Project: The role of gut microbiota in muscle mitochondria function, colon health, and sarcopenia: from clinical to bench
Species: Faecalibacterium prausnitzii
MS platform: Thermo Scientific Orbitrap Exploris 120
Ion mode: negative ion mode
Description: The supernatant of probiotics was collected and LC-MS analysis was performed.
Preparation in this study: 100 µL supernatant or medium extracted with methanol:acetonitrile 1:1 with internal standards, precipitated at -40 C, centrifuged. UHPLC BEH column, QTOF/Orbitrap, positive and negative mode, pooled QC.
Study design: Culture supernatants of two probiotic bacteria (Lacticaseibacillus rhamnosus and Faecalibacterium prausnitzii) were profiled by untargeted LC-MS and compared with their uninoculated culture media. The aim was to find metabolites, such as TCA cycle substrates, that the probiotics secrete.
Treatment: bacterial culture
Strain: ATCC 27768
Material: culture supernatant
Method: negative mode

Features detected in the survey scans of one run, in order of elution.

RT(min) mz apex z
3.44 704.2 1.1e6 -
3.44 1002.1 1.0e6 -
3.44 891.0 8.9e5 -
3.44 864.5 8.7e5 -
3.44 987.5 7.7e5 -
3.44 809.5 6.8e5 -
3.45 212.1 2.6e6 -
3.45 340.7 2.3e6 -
3.45 1043.1 2.3e6 1
3.45 698.0 1.8e6 -
3.45 1014.0 1.8e6 1
3.45 1149.0 1.7e6 -
3.45 79.4 1.6e6 -
3.45 591.0 1.4e6 -
3.45 411.0 1.3e6 -
3.45 862.0 1.2e6 -
3.45 809.0 1.2e6 -
3.45 750.9 1.1e6 1
3.45 376.1 1.1e6 -
3.45 557.1 1.0e6 -
3.45 373.0 1.0e6 -
3.45 927.0 1.0e6 -
3.45 127.0 1.0e6 -
3.45 920.1 9.9e5 -
3.45 1125.1 9.4e5 1
3.45 973.0 9.0e5 -
3.45 1091.0 8.8e5 -
3.45 721.1 8.7e5 -
3.45 879.5 8.1e5 -
3.45 288.0 8.0e5 -
3.45 920.5 7.8e5 -
3.45 835.5 7.7e5 -
3.45 838.5 7.3e5 -
3.45 874.0 6.8e5 -
3.45 932.5 6.8e5 -
3.45 956.0 6.7e5 -
3.45 616.0 6.7e5 -
3.45 1055.5 6.5e5 -
3.45 903.5 6.3e5 -
3.45 944.5 6.2e5 -
